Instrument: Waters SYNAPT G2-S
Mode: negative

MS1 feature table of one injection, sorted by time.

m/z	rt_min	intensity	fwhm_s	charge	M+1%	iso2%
279.017	0.92	1.2e3	7	-	-	-
373.035	0.92	8.9e2	4	-	-	-
389.008	0.92	8.5e2	5	-	-	-
229.033	0.92	8.4e2	6	-	-	-
307.065	0.92	7.3e2	5	-	-	-
234.991	0.92	6.9e2	7	-	-	-
335.060	0.92	5.2e2	9	-	-	-
305.081	0.92	2.9e2	11	-	-	-
201.009	0.95	4.1e3	4	-	-	-
435.954	0.95	2.2e3	8	-	-	-
365.033	0.95	1.3e3	5	-	-	-
227.022	0.95	1.2e3	6	-	-	-
108.045	0.95	1.2e3	4	-	-	-
213.002	0.95	2.9e2	8	-	-	-
387.015	0.97	3.9e3	5	-	-	-
351.095	0.97	6.5e2	5	-	-	-
417.945	0.97	5.0e2	6	-	-	-
419.116	0.99	3.7e3	5	1	14	-
216.098	0.99	3.2e3	4	-	-	-
219.991	0.99	2.3e3	6	-	-	-
306.919	0.99	1.8e3	10	-	-	-
322.892	0.99	1.6e3	9	-	-	-
338.047	0.99	1.6e3	4	-	-	-
232.986	0.99	1.4e3	3	-	-	-
206.996	0.99	1.4e3	3	-	-	-
131.082	0.99	9.0e2	7	-	-	-
331.066	0.99	8.7e2	7	-	-	-
252.017	0.99	8.3e2	8	-	-	-
163.040	0.99	8.1e2	8	-	-	-
222.043	0.99	7.4e2	6	-	-	-
336.038	0.99	6.8e2	4	-	-	-
350.107	0.99	6.3e2	9	-	-	-
424.969	0.99	6.3e2	6	-	-	-
284.936	0.99	6.2e2	6	-	-	-
325.111	0.99	4.1e2	3	-	-	-
203.973	0.99	3.6e2	16	-	-	-
575.086	0.99	3.2e2	6	-	-	-
611.037	1.00	4.2e3	4	1	15	-
368.057	1.00	1.9e3	5	-	-	-
250.038	1.00	1.0e3	5	-	-	-
292.048	1.00	5.7e2	12	-	-	-
206.976	1.00	5.2e2	7	-	-	-
417.033	1.00	4.6e2	7	-	-	-
141.019	1.02	2.6e3	4	-	-	-
195.033	1.02	1.9e3	4	-	-	-
151.040	1.02	1.9e3	4	-	-	-
168.981	1.02	1.6e3	7	-	-	-
150.042	1.02	1.6e3	6	-	-	-
622.167	1.02	1.5e3	4	-	-	-
169.050	1.02	1.2e3	3	-	-	-
302.134	1.02	1.0e3	3	-	-	-
406.959	1.02	8.2e2	3	-	-	-
102.056	1.02	8.1e2	7	-	-	-
258.061	1.02	6.7e2	8	-	-	-
207.014	1.02	6.1e2	11	-	-	-
340.987	1.02	6.0e2	5	-	-	-
150.970	1.02	4.4e2	6	-	-	-
247.044	1.02	3.7e2	5	-	-	-
166.019	1.02	3.5e2	9	-	-	-
100.077	1.02	3.4e2	12	-	-	-
570.108	1.02	2.8e2	7	-	-	-
145.014	1.04	2.8e3	4	-	-	-
170.046	1.04	2.1e3	6	-	-	-
418.107	1.04	2.0e3	4	-	-	-
135.030	1.04	1.9e3	6	-	-	-
470.092	1.04	1.9e3	5	-	-	-
321.081	1.04	1.3e3	6	-	-	-
497.097	1.04	1.1e3	7	-	-	-
243.062	1.04	1.0e3	4	-	-	-
472.145	1.04	7.2e2	4	-	-	-
324.893	1.04	3.0e2	6	-	-	-
333.087	1.04	2.5e2	9	-	-	-
313.113	1.04	2.4e2	4	-	-	-
381.047	1.05	3.4e3	3	-	-	-
236.970	1.05	3.1e3	6	-	-	-
187.072	1.05	1.8e3	9	-	-	-
144.066	1.05	1.6e3	8	-	-	-
342.116	1.05	1.6e3	3	-	-	-
324.072	1.05	1.3e3	6	-	-	-
133.051	1.05	9.9e2	12	-	-	-
308.078	1.05	6.2e2	4	-	-	-
383.117	1.05	4.1e2	10	-	-	-
294.062	1.05	4.0e2	9	-	-	-
109.029	1.05	3.9e2	24	-	-	-
388.068	1.05	3.5e2	5	-	-	-
306.897	1.05	3.2e2	15	-	-	-
354.048	1.05	3.0e2	11	-	-	-
187.024	1.07	4.1e3	4	1	11	-
189.040	1.07	2.7e3	3	-	-	-
231.098	1.07	1.7e3	6	-	-	-
551.157	1.07	1.6e3	3	-	-	-
364.124	1.07	1.2e3	4	-	-	-
251.022	1.07	8.4e2	6	-	-	-
323.017	1.07	6.0e2	4	-	-	-
290.922	1.07	4.6e2	13	-	-	-
297.021	1.07	4.5e2	14	-	-	-
291.063	1.07	4.0e2	13	-	-	-
345.970	1.07	4.0e2	7	-	-	-
341.105	1.07	3.2e2	11	-	-	-
113.024	1.09	4.4e3	8	1	6	-
297.978	1.09	3.1e3	4	-	-	-
201.088	1.09	3.0e3	5	-	-	-
160.061	1.09	2.1e3	5	-	-	-
279.071	1.09	1.8e3	5	-	-	-
199.007	1.09	1.8e3	6	-	-	-
303.081	1.09	1.1e3	5	-	-	-
215.002	1.09	1.0e3	5	-	-	-
286.004	1.09	8.1e2	7	-	-	-
295.058	1.09	6.8e2	6	-	-	-
398.066	1.09	6.7e2	7	-	-	-
303.066	1.09	4.6e2	7	-	-	-
166.018	1.09	3.6e2	10	-	-	-
405.008	1.09	3.1e2	10	-	-	-
203.055	1.09	2.6e2	10	-	-	-
354.081	1.11	4.0e3	5	-	-	-
351.118	1.11	3.9e3	5	-	-	-
234.991	1.11	2.1e3	5	-	-	-
310.095	1.11	1.4e3	4	-	-	-
131.035	1.11	1.2e3	6	-	-	-
230.066	1.11	1.1e3	5	-	-	-
493.119	1.11	1.1e3	6	-	-	-
396.052	1.11	9.5e2	9	-	-	-
236.059	1.11	7.9e2	6	-	-	-
290.085	1.11	4.6e2	11	-	-	-
257.077	1.13	3.2e3	5	-	-	-
217.035	1.13	2.2e3	5	-	-	-
190.965	1.13	1.6e3	7	-	-	-
188.986	1.13	1.6e3	12	-	-	-
128.071	1.13	1.3e3	5	-	-	-
424.045	1.13	1.2e3	6	-	-	-
199.024	1.13	1.2e3	6	-	-	-
203.104	1.13	1.1e3	4	-	-	-
155.035	1.13	9.3e2	6	-	-	-
186.040	1.13	8.8e2	11	-	-	-
103.040	1.13	7.3e2	6	-	-	-
239.067	1.13	7.1e2	9	-	-	-
206.047	1.13	5.5e2	5	-	-	-
193.035	1.13	5.5e2	9	-	-	-
191.056	1.13	5.4e2	13	-	-	-
210.089	1.13	5.2e2	6	-	-	-
127.040	1.13	4.7e2	10	-	-	-
149.009	1.13	3.6e2	8	-	-	-
168.030	1.13	3.4e2	16	-	-	-
679.130	1.13	2.7e2	10	-	-	-
142.051	1.15	4.5e3	5	-	-	-
173.986	1.15	2.7e3	5	-	-	-
100.040	1.15	2.3e3	6	-	-	-
295.102	1.15	2.3e3	7	-	-	-
315.070	1.15	2.0e3	8	-	-	-
272.040	1.15	1.5e3	5	-	-	-
368.057	1.15	1.5e3	3	-	-	-
286.103	1.15	1.4e3	6	-	-	-
181.012	1.15	1.3e3	6	-	-	-
160.033	1.15	1.0e3	5	-	-	-
287.039	1.15	8.5e2	5	-	-	-
138.019	1.15	7.6e2	8	-	-	-
196.985	1.15	6.7e2	6	-	-	-
139.040	1.15	6.6e2	4	-	-	-
515.120	1.15	4.9e2	7	-	-	-
246.098	1.15	3.4e2	9	-	-	-
327.031	1.15	3.2e2	11	-	-	-
271.057	1.15	2.3e2	9	-	-	-
135.056	1.17	4.3e3	3	-	-	-
634.064	1.17	3.6e3	3	-	-	-
357.084	1.17	1.9e3	7	-	-	-
287.134	1.17	1.4e3	3	-	-	-
204.087	1.17	1.2e3	6	-	-	-
300.070	1.17	1.2e3	6	-	-	-
232.082	1.17	1.0e3	4	-	-	-
280.085	1.17	9.6e2	4	-	-	-
165.055	1.17	9.3e2	4	-	-	-
222.043	1.17	8.0e2	5	-	-	-
218.048	1.17	6.7e2	7	-	-	-
230.012	1.17	4.9e2	3	-	-	-
216.087	1.17	4.4e2	10	-	-	-
182.045	1.17	3.2e2	5	-	-	-
219.052	1.17	2.7e2	7	-	-	-
211.001	1.19	4.3e3	3	-	-	-
302.087	1.19	2.9e3	4	-	-	-
130.051	1.19	2.6e3	5	-	-	-
546.089	1.19	1.3e3	8	-	-	-
183.028	1.19	9.7e2	6	-	-	-
602.239	1.19	8.7e2	4	-	-	-
262.038	1.19	8.4e2	7	-	-	-
197.046	1.19	7.3e2	5	-	-	-
365.154	1.19	7.1e2	4	-	-	-
309.081	1.19	4.7e2	10	-	-	-
288.106	1.19	3.3e2	6	-	-	-
200.056	1.20	2.5e3	5	-	-	-
101.024	1.20	1.1e3	14	-	-	-
301.102	1.20	1.1e3	5	-	-	-
156.067	1.20	8.7e2	5	-	-	-
451.143	1.20	7.9e2	6	-	-	-
304.102	1.20	7.2e2	10	-	-	-
152.035	1.20	3.2e2	14	-	-	-
367.026	1.20	2.6e2	8	-	-	-
218.066	1.22	4.4e3	3	-	-	-
381.010	1.22	3.8e3	5	-	-	-
440.080	1.22	3.1e3	3	-	-	-
162.023	1.22	2.8e3	7	1	11	-
622.184	1.22	2.0e3	3	-	-	-
170.045	1.22	2.0e3	4	-	-	-
329.049	1.22	1.8e3	5	-	-	-
271.081	1.22	1.7e3	4	-	-	-
227.102	1.22	1.2e3	5	-	-	-
272.076	1.22	1.1e3	4	-	-	-
301.055	1.22	8.7e2	10	-	-	-
279.016	1.22	5.7e2	6	-	-	-
126.056	1.22	5.6e2	4	-	-	-
121.029	1.22	4.2e2	7	-	-	-
248.022	1.22	4.0e2	7	-	-	-
639.677	1.22	3.9e2	5	-	-	-
203.019	1.22	3.5e2	6	-	-	-
336.072	1.22	3.2e2	4	-	-	-
124.040	1.22	2.6e2	14	-	-	-
289.055	1.24	3.9e3	4	-	-	-
308.080	1.24	2.6e3	6	-	-	-
223.108	1.24	1.1e3	4	-	-	-
246.005	1.24	9.4e2	6	-	-	-
160.061	1.24	4.5e2	5	-	-	-
158.925	1.24	3.9e2	17	-	-	-
241.081	1.24	2.8e2	9	-	-	-
243.062	1.24	2.6e2	8	-	-	-
204.034	1.24	2.5e2	7	-	-	-
551.060	1.24	2.4e2	6	-	-	-
148.973	1.25	2.5e3	8	-	-	-
277.001	1.25	2.4e3	3	-	-	-
172.061	1.25	1.8e3	4	-	-	-
184.061	1.25	1.8e3	6	-	-	-
165.021	1.25	1.7e3	7	-	-	-
450.053	1.25	1.2e3	5	-	-	-
202.965	1.25	5.3e2	10	-	-	-
123.009	1.25	5.0e2	10	-	-	-
559.034	1.25	3.8e2	32	-	-	-
299.924	1.25	2.6e2	12	-	-	-
365.048	1.25	2.5e2	7	-	-	-
320.934	1.27	3.8e3	8	1	13	-
167.035	1.27	2.9e3	5	-	-	-
201.005	1.27	2.0e3	6	-	-	-
217.988	1.27	1.8e3	6	-	-	-
282.994	1.27	1.5e3	5	-	-	-
120.045	1.27	1.1e3	6	-	-	-
614.238	1.27	9.3e2	6	-	-	-
399.940	1.27	7.3e2	4	-	-	-
124.016	1.27	4.2e2	9	-	-	-
629.046	1.27	3.2e2	12	-	-	-
336.907	1.29	2.6e3	9	1	9	22
281.027	1.29	1.9e3	6	-	-	-
657.092	1.29	1.8e3	5	-	-	-
303.028	1.29	1.6e3	6	-	-	-
117.056	1.29	1.3e3	5	-	-	-
139.040	1.29	1.2e3	6	-	-	-
369.004	1.29	1.1e3	6	-	-	-
471.923	1.29	1.1e3	5	-	-	-
345.078	1.29	9.9e2	6	-	-	-
313.054	1.29	9.8e2	7	-	-	-
298.952	1.29	9.1e2	5	-	-	-
384.979	1.29	7.3e2	6	-	-	-
325.014	1.29	7.0e2	5	-	-	-
148.040	1.29	7.0e2	6	-	-	-
343.065	1.29	7.0e2	10	-	-	-
134.047	1.29	5.1e2	5	-	-	-
373.007	1.29	2.9e2	5	-	-	-
202.072	1.32	2.3e3	5	-	-	-
231.992	1.32	2.1e3	5	-	-	-
305.054	1.32	1.6e3	8	-	-	-
295.129	1.32	8.9e2	10	-	-	-
254.990	1.32	6.9e2	15	-	-	-
406.960	1.32	6.5e2	6	-	-	-
158.082	1.32	4.7e2	8	-	-	-
226.987	1.32	4.6e2	23	-	-	-
308.096	1.32	3.7e2	8	-	-	-
389.105	1.32	3.4e2	9	-	-	-
133.051	1.32	3.2e2	6	-	-	-
360.037	1.33	2.8e3	3	-	-	-
232.028	1.33	1.9e3	4	-	-	-
250.039	1.33	1.8e3	5	-	-	-
479.080	1.33	1.1e3	6	-	-	-
519.095	1.33	1.1e3	3	-	-	-
130.087	1.33	1.0e3	5	-	-	-
215.002	1.33	9.7e2	5	-	-	-
179.035	1.33	9.3e2	7	-	-	-
343.914	1.33	7.1e2	20	-	-	-
200.056	1.33	6.8e2	6	-	-	-
329.085	1.33	5.0e2	6	-	-	-
343.029	1.33	4.6e2	11	-	-	-
322.930	1.33	4.4e2	7	-	-	-
520.106	1.33	3.5e2	5	-	-	-
149.009	1.33	2.7e2	15	-	-	-
383.116	1.35	2.8e3	4	-	-	-
147.066	1.35	2.0e3	4	-	-	-
142.051	1.35	7.9e2	4	-	-	-
135.031	1.35	7.1e2	7	-	-	-
974.358	1.35	5.0e2	4	-	-	-
342.091	1.35	4.1e2	8	-	-	-
513.074	1.35	3.5e2	6	-	-	-
181.012	1.35	3.3e2	9	-	-	-
317.048	1.37	5.2e2	16	-	-	-
351.056	1.37	2.6e2	8	-	-	-
142.087	1.39	2.3e3	5	-	-	-
141.019	1.39	1.4e3	3	-	-	-
280.084	1.39	1.4e3	8	-	-	-
114.092	1.39	1.3e3	5	-	-	-
248.969	1.39	7.4e2	10	-	-	-
100.077	1.39	5.7e2	11	-	-	-
475.105	1.39	5.4e2	7	-	-	-
200.953	1.39	4.2e2	8	-	-	-
110.025	1.39	4.1e2	3	-	-	-
333.076	1.39	3.9e2	7	-	-	-
435.077	1.39	3.5e2	5	-	-	-
298.020	1.39	2.4e2	9	-	-	-
230.012	1.40	2.9e3	4	-	-	-
269.124	1.40	1.5e3	5	-	-	-
155.035	1.40	1.3e3	4	-	-	-
193.035	1.40	1.1e3	6	-	-	-
331.065	1.40	8.9e2	4	-	-	-
422.070	1.40	2.8e2	10	-	-	-
144.067	1.42	3.8e3	5	-	-	-
213.088	1.42	1.7e3	4	-	-	-
341.047	1.42	1.6e3	4	-	-	-
351.037	1.42	1.1e3	4	-	-	-
187.024	1.42	7.9e2	4	-	-	-
291.016	1.42	6.0e2	11	-	-	-
253.079	1.42	4.4e2	5	-	-	-
178.051	1.42	3.4e2	12	-	-	-
193.021	1.42	3.0e2	7	-	-	-
103.004	1.42	2.9e2	7	-	-	-
306.920	1.42	2.5e2	9	-	-	-
326.050	1.44	4.3e3	4	-	-	-
535.164	1.44	2.9e3	3	-	-	-
162.023	1.44	2.6e3	7	-	-	-
663.124	1.44	1.7e3	4	-	-	-
278.069	1.44	1.7e3	6	-	-	-
241.046	1.44	1.6e3	4	-	-	-
338.050	1.44	1.4e3	9	1	31	-
145.050	1.44	1.1e3	7	-	-	-
323.096	1.44	1.1e3	7	-	-	-
202.017	1.44	9.1e2	6	-	-	-
283.090	1.44	4.7e2	4	-	-	-
213.124	1.44	4.1e2	6	-	-	-
166.018	1.44	2.7e2	15	-	-	-
200.092	1.45	2.8e3	5	-	-	-
170.046	1.45	2.2e3	6	-	-	-
493.079	1.45	2.0e3	5	-	-	-
432.122	1.45	1.5e3	5	1	23	-
301.103	1.45	1.3e3	4	-	-	-
188.092	1.45	1.2e3	7	-	-	-
481.102	1.45	1.1e3	6	-	-	-
652.074	1.45	9.4e2	5	-	-	-
344.038	1.45	8.2e2	5	-	-	-
532.033	1.45	7.0e2	6	-	-	-
249.061	1.45	3.8e2	6	-	-	-
293.032	1.45	3.7e2	4	-	-	-
538.141	1.45	3.1e2	10	-	-	-
227.021	1.45	2.7e2	11	-	-	-
209.030	1.45	2.6e2	23	-	-	-
395.026	1.47	4.0e3	5	-	-	-
344.097	1.47	3.4e3	4	-	-	-
205.071	1.47	3.1e3	9	-	-	-
296.080	1.47	2.8e3	4	1	17	-
375.127	1.47	2.6e3	5	-	-	-
246.006	1.47	2.1e3	6	-	-	-
232.028	1.47	2.1e3	5	-	-	-
172.098	1.47	2.0e3	7	-	-	-
126.056	1.47	1.9e3	4	-	-	-
250.038	1.47	1.8e3	5	-	-	-
334.112	1.47	1.7e3	6	-	-	-
241.082	1.47	1.6e3	5	-	-	-
259.093	1.47	1.5e3	6	-	-	-
398.143	1.47	1.3e3	6	-	-	-
210.038	1.47	1.1e3	6	-	-	-
147.066	1.47	1.0e3	7	-	-	-
233.012	1.47	9.6e2	6	-	-	-
327.129	1.47	9.0e2	9	-	-	-
185.045	1.47	6.3e2	5	-	-	-
133.031	1.47	6.2e2	8	-	-	-
188.056	1.47	6.1e2	10	-	-	-
179.056	1.47	4.9e2	9	-	-	-
417.098	1.47	3.8e2	11	-	-	-
281.075	1.47	3.3e2	7	-	-	-
409.124	1.50	2.1e3	6	-	-	-
340.065	1.50	2.0e3	5	-	-	-
116.035	1.50	1.9e3	5	-	-	-
165.055	1.50	5.1e2	14	-	-	-
197.093	1.50	3.0e2	10	-	-	-
215.054	1.50	2.5e2	11	-	-	-
313.055	1.52	2.8e3	5	-	-	-
299.076	1.52	2.4e3	6	-	-	-
519.094	1.52	2.1e3	5	-	-	-
479.079	1.52	1.4e3	5	-	-	-
201.088	1.52	9.9e2	7	-	-	-
285.052	1.52	8.1e2	3	-	-	-
353.107	1.52	7.4e2	6	-	-	-
440.082	1.52	7.0e2	12	-	-	-
247.080	1.52	4.1e2	12	-	-	-
486.086	1.52	2.8e2	7	-	-	-
213.087	1.53	3.7e3	6	-	-	-
219.077	1.53	2.3e3	4	-	-	-
195.032	1.53	1.9e3	6	-	-	-
145.098	1.53	1.7e3	3	-	-	-
